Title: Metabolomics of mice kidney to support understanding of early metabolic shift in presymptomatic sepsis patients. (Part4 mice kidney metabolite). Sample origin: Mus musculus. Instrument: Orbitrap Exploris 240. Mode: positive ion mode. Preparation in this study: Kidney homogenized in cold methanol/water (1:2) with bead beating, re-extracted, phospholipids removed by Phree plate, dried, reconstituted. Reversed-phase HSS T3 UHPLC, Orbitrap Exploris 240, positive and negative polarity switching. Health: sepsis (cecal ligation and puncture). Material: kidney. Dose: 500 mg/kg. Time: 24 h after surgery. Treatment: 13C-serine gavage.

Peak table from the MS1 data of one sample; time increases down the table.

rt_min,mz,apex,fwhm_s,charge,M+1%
4.47,655.331,9.3e5,3,-,-
4.47,508.796,8.2e5,2,2,61
4.47,361.208,8.2e5,3,-,-
4.47,176.128,4.7e5,2,-,-
4.48,202.119,1.5e6,4,1,9
4.48,290.182,1.1e6,2,-,-
4.48,126.066,7.6e5,3,-,-
4.48,251.166,4.2e5,3,-,-
4.50,310.176,2.4e6,3,1,16
4.50,304.139,1.4e6,3,-,-
4.50,258.108,1.1e6,3,-,-
4.50,421.775,8.2e5,2,2,43
4.50,204.087,7.2e5,3,-,-
4.50,236.113,4.7e5,3,-,-
4.50,354.115,4.5e5,3,-,-
4.51,318.177,1.7e6,3,1,13
4.51,260.197,1.1e6,3,-,-
4.51,281.519,9.3e5,3,3,45
4.51,118.086,9.1e5,10,-,-
4.52,356.193,8.0e5,3,1,15
4.52,233.642,5.0e5,3,2,22
4.53,306.155,2.6e6,3,-,-
4.53,331.234,1.1e6,3,-,-
4.53,279.101,9.1e5,3,-,-
4.53,505.262,8.2e5,3,2,34
4.53,354.213,6.8e5,2,1,16
4.53,478.604,6.1e5,3,3,72
4.54,261.144,1.4e6,3,-,-
4.54,289.151,1.1e6,3,-,-
4.54,326.182,9.0e5,3,-,-
4.54,249.108,6.0e5,3,-,-
4.55,371.113,2.2e6,3,1,18
4.55,458.236,1.0e6,3,1,19
4.55,204.134,8.1e5,3,-,-
4.55,253.149,7.8e5,3,-,-
4.55,213.134,6.4e5,3,2,14
4.55,375.223,3.9e5,3,-,-
4.56,187.108,3.1e6,3,1,9
4.56,288.665,1.3e6,3,-,-
4.56,402.524,1.0e6,3,3,54
4.56,381.159,7.4e5,3,-,-
4.56,276.101,7.3e5,4,-,-
4.56,288.916,6.0e5,3,-,-
4.56,446.261,5.3e5,3,-,-
4.56,505.289,4.9e5,3,-,-
4.58,468.601,2.1e6,3,3,74
4.58,344.709,1.5e6,2,2,37
4.58,288.155,5.1e5,5,-,-
4.58,175.023,4.1e5,3,-,-
4.58,251.106,3.8e5,4,-,-
4.59,407.686,5.3e5,2,-,-
4.59,208.653,3.9e5,5,2,21
4.59,360.188,3.9e5,3,-,-
4.60,408.190,1.6e6,3,2,33
4.60,383.229,1.1e6,3,-,-
4.60,508.299,7.0e5,3,-,-
4.60,287.682,5.9e5,3,-,-
4.60,437.741,3.9e5,2,-,-
4.61,347.229,2.0e6,3,1,15
4.61,310.140,1.8e6,3,1,17
4.61,262.140,1.4e6,4,1,10
4.61,553.310,1.3e6,3,1,25
4.61,229.118,1.3e6,3,-,-
4.61,346.172,8.3e5,3,-,-
4.61,197.090,7.9e5,3,-,-
4.61,297.108,4.7e5,3,-,-
4.61,143.081,4.6e5,3,-,-
4.62,113.035,2.6e6,3,-,-
4.62,267.059,2.6e6,3,1,11
4.62,283.129,1.8e6,3,1,13
4.62,468.220,1.5e6,3,1,22
4.62,388.256,9.8e5,3,-,-
4.62,80.049,9.6e5,3,-,-
4.62,374.240,8.7e5,3,-,-
4.62,344.147,6.8e5,3,-,-
4.62,245.077,6.5e5,3,-,-
4.62,410.234,6.1e5,3,3,54
4.62,255.132,3.8e5,3,-,-
4.63,306.155,3.0e6,3,1,15
4.63,422.256,2.0e6,2,2,42
4.63,499.236,1.2e6,3,2,44
4.63,402.246,6.0e5,3,1,22
4.63,464.801,5.7e5,2,-,-
4.64,222.656,2.4e6,3,2,18
4.64,150.058,9.6e5,3,1,7
4.64,390.704,8.4e5,3,2,49
4.64,90.055,4.4e5,3,-,-
4.65,391.699,5.7e5,2,-,-
4.65,407.178,5.5e5,3,-,-
4.65,267.145,4.9e5,3,-,-
4.66,232.129,2.9e6,3,1,11
4.66,278.117,2.1e6,3,-,-
4.66,214.119,2.1e6,3,-,-
4.66,215.103,1.9e6,3,1,10
4.66,287.669,9.4e5,3,2,26
4.66,373.220,7.1e5,3,-,-
4.66,319.696,6.3e5,2,-,-
4.66,244.171,5.4e5,3,-,-
4.66,261.090,4.3e5,3,-,-
4.66,361.245,4.2e5,3,-,-
4.67,624.394,2.9e6,3,1,34
4.67,373.256,2.2e6,3,-,-
4.67,506.955,7.4e5,3,3,66
4.67,248.653,6.9e5,3,-,-
4.67,339.659,6.3e5,2,1,20
4.67,112.050,6.2e5,3,-,-
4.67,363.188,5.0e5,3,-,-
4.67,507.794,4.3e5,3,-,-
4.69,452.728,3.0e6,3,2,44
4.69,383.139,2.5e6,3,1,16
4.69,350.181,1.4e6,3,1,15
4.69,388.256,1.3e6,3,-,-
4.69,282.142,1.2e6,3,-,-
4.69,117.959,1.0e6,5,-,-
4.69,80.049,9.4e5,3,-,-
4.69,586.849,5.9e5,3,2,53
4.69,147.076,5.5e5,3,-,-
4.69,243.134,4.8e5,2,-,-
4.69,196.181,4.4e5,3,-,-
4.70,654.357,1.7e6,3,1,31
4.70,237.163,8.9e5,2,-,-
4.70,118.086,8.1e5,12,-,-
4.70,235.129,6.4e5,2,-,-
4.71,222.656,1.6e6,3,-,-
4.71,258.156,1.1e6,3,-,-
4.71,144.066,6.9e5,3,-,-
4.71,233.113,5.2e5,4,-,-
4.71,316.162,4.9e5,3,-,-
4.71,631.316,4.2e5,3,-,-
4.71,375.236,4.0e5,3,-,-
4.71,255.095,3.9e5,4,-,-
4.72,795.448,1.8e6,3,2,85
4.72,303.166,8.1e5,3,-,-
4.72,258.174,5.9e5,5,-,-
4.72,398.227,5.5e5,2,-,-
4.72,548.607,4.8e5,2,-,-
4.72,282.169,4.3e5,3,-,-
4.72,265.085,3.8e5,3,-,-
4.73,568.976,1.1e6,3,3,91
4.73,80.049,1.1e6,5,-,-
4.73,322.222,7.1e5,3,-,-
4.73,359.240,4.3e5,3,-,-
4.73,357.250,4.0e5,3,-,-
4.73,222.980,3.8e5,3,-,-
4.74,185.165,1.1e6,4,1,13
4.74,284.664,6.1e5,3,-,-
4.74,345.028,4.7e5,3,-,-
4.75,416.262,1.1e6,3,1,14
4.75,384.188,8.7e5,3,1,16
4.75,396.222,5.4e5,2,-,-
4.76,269.161,2.5e6,3,-,-
4.76,86.096,2.5e6,3,-,-
4.76,271.140,2.3e6,3,1,10
4.76,251.106,1.7e6,3,-,-
4.76,287.687,9.0e5,3,2,31
4.76,255.132,8.6e5,3,-,-
4.76,476.235,6.0e5,3,-,-
4.76,386.251,6.0e5,3,2,38
4.76,272.160,5.5e5,3,1,22
4.76,279.137,4.7e5,4,-,-
4.76,245.113,4.5e5,3,-,-
4.78,267.134,2.5e6,3,1,14
4.78,219.712,2.3e6,3,2,28
4.78,373.232,7.2e5,3,-,-
4.78,318.166,7.1e5,4,1,12
4.79,286.187,1.8e6,3,-,-
4.79,487.252,8.8e5,3,-,-
4.80,218.139,2.1e6,3,1,10
4.80,301.187,1.9e6,3,2,31
4.80,427.230,8.1e5,3,-,-
4.80,166.072,6.3e5,2,-,-
4.80,377.197,5.5e5,3,-,-
4.80,473.272,5.0e5,3,3,75
4.80,532.309,4.4e5,3,-,-
4.81,675.331,1.2e6,3,1,31
4.81,112.050,9.8e5,3,-,-
4.81,488.266,8.2e5,2,2,50
4.81,359.240,6.5e5,3,-,-
4.81,313.175,6.0e5,2,-,-
4.81,322.080,5.1e5,2,-,-
4.81,278.676,5.1e5,3,-,-
4.81,264.144,4.5e5,5,-,-
4.81,162.076,4.0e5,3,-,-
4.81,339.059,3.9e5,2,-,-
4.82,276.156,1.8e6,3,-,-
4.82,398.204,1.7e6,3,1,20
4.82,340.198,1.6e6,3,-,-
4.82,407.207,8.0e5,3,-,-
4.82,637.347,5.9e5,3,2,69
4.82,250.153,4.8e5,3,-,-
4.82,377.222,4.2e5,3,-,-
4.83,337.714,2.9e6,3,2,33
4.83,592.656,1.9e6,3,3,87
4.83,409.220,7.6e5,3,-,-
4.83,229.155,5.8e5,3,-,-
4.83,72.044,4.9e5,3,-,-
4.84,404.250,1.5e6,3,-,-
4.84,279.137,6.3e5,3,-,-
4.86,384.188,1.0e6,3,1,16
4.86,445.277,4.8e5,3,-,-
4.86,506.239,4.6e5,3,-,-
4.87,359.265,2.6e6,3,1,20
4.87,416.262,1.6e6,3,1,16
4.87,417.246,1.4e6,3,-,-
4.87,311.124,8.7e5,3,-,-
4.87,258.174,6.8e5,3,2,21
4.87,409.245,6.7e5,3,-,-
4.87,388.219,5.5e5,3,-,-
4.87,260.149,5.4e5,3,-,-
4.87,318.177,3.8e5,3,-,-
4.88,252.159,7.8e5,10,1,15
4.88,288.156,7.4e5,3,-,-
4.88,477.250,6.1e5,2,-,-
4.88,366.693,5.9e5,4,2,74
4.88,517.161,5.1e5,2,-,-
4.88,323.206,4.2e5,3,-,-
4.88,104.071,3.8e5,4,-,-
4.89,317.218,2.7e6,3,1,15
4.89,345.213,1.6e6,3,-,-
4.89,306.166,1.4e6,3,1,14
4.89,260.160,1.0e6,3,-,-
4.89,357.717,6.7e5,3,2,39
4.89,424.207,6.2e5,3,2,33
4.89,171.113,6.1e5,3,-,-
4.89,375.236,4.9e5,3,1,17
4.89,261.090,4.0e5,4,-,-
4.89,187.108,3.9e5,3,-,-
4.90,172.133,2.3e6,3,-,-
4.90,389.224,2.2e6,3,3,66
4.90,292.169,7.9e5,3,-,-
4.90,129.055,5.4e5,3,-,-
4.90,503.282,4.2e5,3,1,23
4.90,583.833,3.8e5,2,2,37
4.91,435.202,1.6e6,3,-,-
4.91,317.182,1.1e6,4,1,14
4.91,196.097,6.3e5,3,-,-
4.91,337.191,6.2e5,3,2,40
4.91,304.187,5.3e5,3,-,-
4.91,293.674,4.8e5,3,-,-
4.91,290.171,4.7e5,3,-,-
4.93,359.240,2.9e6,3,1,15
4.93,259.161,1.8e6,3,3,37
4.93,317.698,1.6e6,3,2,32
4.93,222.656,1.4e6,3,2,22
4.93,401.731,1.1e6,3,2,31
4.93,401.982,8.7e5,3,-,-
4.93,802.455,8.6e5,3,2,85
4.93,212.135,6.7e5,2,-,-
4.93,270.648,6.7e5,3,-,-
4.93,415.196,6.4e5,4,2,48
4.93,164.057,5.6e5,3,-,-
4.93,323.188,4.6e5,2,-,-
4.93,251.166,4.5e5,3,-,-
4.94,489.249,1.7e6,3,2,41
4.94,113.034,1.6e6,3,-,-
4.94,81.033,4.6e5,3,-,-
4.94,165.041,4.1e5,3,-,-
4.95,356.745,2.4e6,3,2,34
4.95,359.265,1.8e6,3,1,15
4.95,153.066,1.8e6,3,-,-
4.95,430.241,1.6e6,3,-,-
4.95,582.336,1.5e6,3,-,-
4.95,117.959,9.3e5,78,-,-
4.95,411.272,8.3e5,3,-,-
4.95,154.050,5.9e5,3,-,-
4.95,311.665,5.6e5,3,-,-
4.95,206.139,5.4e5,2,-,-
4.95,303.166,4.0e5,3,-,-
4.96,253.118,2.7e6,3,1,13
4.96,398.204,1.9e6,3,1,18
4.96,270.156,1.4e6,3,2,26
4.96,404.214,1.0e6,3,-,-
4.96,260.635,7.5e5,3,-,-
4.96,352.698,6.3e5,3,-,-
4.96,262.165,5.5e5,3,-,-
4.96,418.266,4.4e5,3,-,-
4.97,301.151,1.4e6,3,1,14
4.97,381.214,1.1e6,3,1,16
4.97,422.240,9.9e5,3,1,21
4.97,320.171,8.5e5,3,1,19
4.97,471.220,6.0e5,3,-,-
4.97,345.225,5.6e5,3,1,13
4.97,221.092,5.0e5,3,-,-
4.97,262.140,4.9e5,3,-,-
4.97,323.133,4.4e5,3,-,-
4.97,203.081,4.3e5,3,-,-
4.97,389.203,3.9e5,3,-,-
4.97,112.050,3.9e5,3,-,-
4.98,484.300,3.1e6,3,3,80
4.98,465.293,2.9e6,3,3,82
4.98,697.436,1.7e6,3,2,72
4.98,725.947,1.3e6,3,2,73
4.98,258.174,1.2e6,3,2,25
4.98,350.732,8.2e5,3,-,-
4.98,768.400,8.0e5,3,1,35
4.98,231.134,8.0e5,3,-,-
4.98,411.663,5.8e5,3,-,-
4.98,444.209,4.9e5,3,1,18
4.98,264.144,4.6e5,5,-,-
4.98,396.746,4.5e5,3,2,33
4.99,445.241,6.5e5,3,3,66
4.99,568.976,5.9e5,3,3,78
4.99,388.255,5.7e5,5,-,-
4.99,385.129,5.6e5,3,-,-
4.99,374.240,4.4e5,3,-,-
4.99,667.358,4.4e5,3,2,74
4.99,432.257,4.2e5,3,-,-
5.01,244.129,2.2e6,3,-,-
5.01,417.246,1.1e6,3,-,-
5.01,393.198,6.3e5,3,-,-
5.01,455.273,5.4e5,3,-,-
5.01,293.693,5.2e5,3,-,-
5.01,402.271,5.1e5,3,-,-
5.01,136.076,4.5e5,3,-,-
5.01,405.228,4.1e5,4,-,-
5.02,467.267,2.8e6,3,2,50
5.02,498.256,1.7e6,3,1,25
5.02,225.121,1.1e6,3,-,-
5.02,380.227,8.8e5,3,-,-
5.02,222.112,8.7e5,11,-,-
5.02,389.250,7.8e5,3,-,-
5.02,405.270,7.8e5,3,-,-
5.02,448.277,7.5e5,3,-,-
5.02,402.247,6.7e5,3,-,-
5.02,461.666,4.1e5,3,3,88
5.02,411.733,3.9e5,3,-,-
5.03,328.696,1.1e6,3,2,30
5.03,432.209,8.6e5,3,1,17
5.03,268.127,6.9e5,3,-,-
5.03,478.267,4.9e5,5,1,32
5.03,489.249,4.4e5,6,-,-
5.03,157.097,4.4e5,3,-,-
5.03,406.746,4.4e5,2,-,-
5.03,263.124,4.1e5,3,-,-
5.04,326.182,1.5e6,3,1,11
5.04,436.272,1.5e6,3,2,56
5.04,340.198,1.4e6,3,1,19
5.04,359.265,1.2e6,3,-,-
5.04,70.065,5.9e5,3,-,-
5.04,370.209,5.9e5,4,-,-
5.04,437.250,4.8e5,3,1,31
5.04,155.082,4.6e5,3,-,-
5.04,487.360,4.0e5,3,-,-
5.04,632.842,4.0e5,3,2,85
5.05,459.293,1.4e6,3,-,-
5.05,471.220,1.4e6,3,-,-
5.05,276.144,1.4e6,3,-,-
5.05,515.192,1.1e6,2,-,-
5.05,317.182,7.5e5,5,1,13
5.05,530.304,6.6e5,3,-,-
5.05,257.113,4.7e5,3,-,-
5.05,347.229,3.8e5,3,-,-
5.06,460.288,1.1e6,2,-,-
5.06,187.108,8.3e5,3,-,-
5.06,398.203,6.0e5,3,-,-
5.06,422.239,5.5e5,4,2,43
5.06,153.066,5.4e5,3,-,-
5.06,732.389,5.2e5,2,-,-
5.06,455.226,4.7e5,2,-,-
5.06,369.013,4.2e5,3,-,-
5.07,291.070,3.1e6,5,1,12
5.07,310.176,2.5e6,9,1,18
5.07,638.410,1.9e6,3,-,-
5.07,388.256,1.3e6,3,1,17
5.07,375.235,1.2e6,3,-,-
5.07,597.327,1.1e6,3,3,77
5.07,307.044,1.1e6,4,1,12
5.07,366.698,9.2e5,3,2,37
5.07,409.220,8.4e5,3,-,-
5.07,129.055,6.7e5,3,-,-
5.07,442.769,6.1e5,3,-,-
5.07,540.848,4.8e5,3,2,37
5.07,138.043,3.8e5,3,-,-
5.07,372.170,3.8e5,2,-,-
5.07,258.145,3.8e5,4,-,-
5.08,217.118,2.4e6,3,-,-
5.08,515.794,1.7e6,4,2,52
5.08,417.246,1.6e6,5,1,18
5.08,201.123,1.4e6,3,-,-
5.08,502.786,1.3e6,3,2,59
5.08,430.223,1.1e6,3,2,40
5.08,336.724,7.6e5,3,2,34
5.08,501.267,5.2e5,3,-,-
5.08,288.144,5.1e5,2,-,-
5.08,583.320,4.1e5,3,1,32
5.09,427.266,2.9e6,3,2,41
5.09,307.122,2.5e6,3,1,19
5.09,274.176,2.0e6,3,1,14
5.09,388.154,9.5e5,3,-,-
5.09,479.255,8.9e5,3,2,44
5.09,316.187,7.0e5,3,-,-
5.09,199.144,6.4e5,3,-,-
5.09,427.230,4.7e5,3,-,-
5.09,225.645,4.0e5,3,-,-
5.10,466.241,2.6e6,3,1,23
5.10,359.265,2.0e6,3,1,18
5.10,223.118,7.7e5,22,1,11
5.10,482.613,7.0e5,3,3,85
5.10,529.273,5.0e5,3,-,-
5.10,239.648,4.2e5,3,-,-
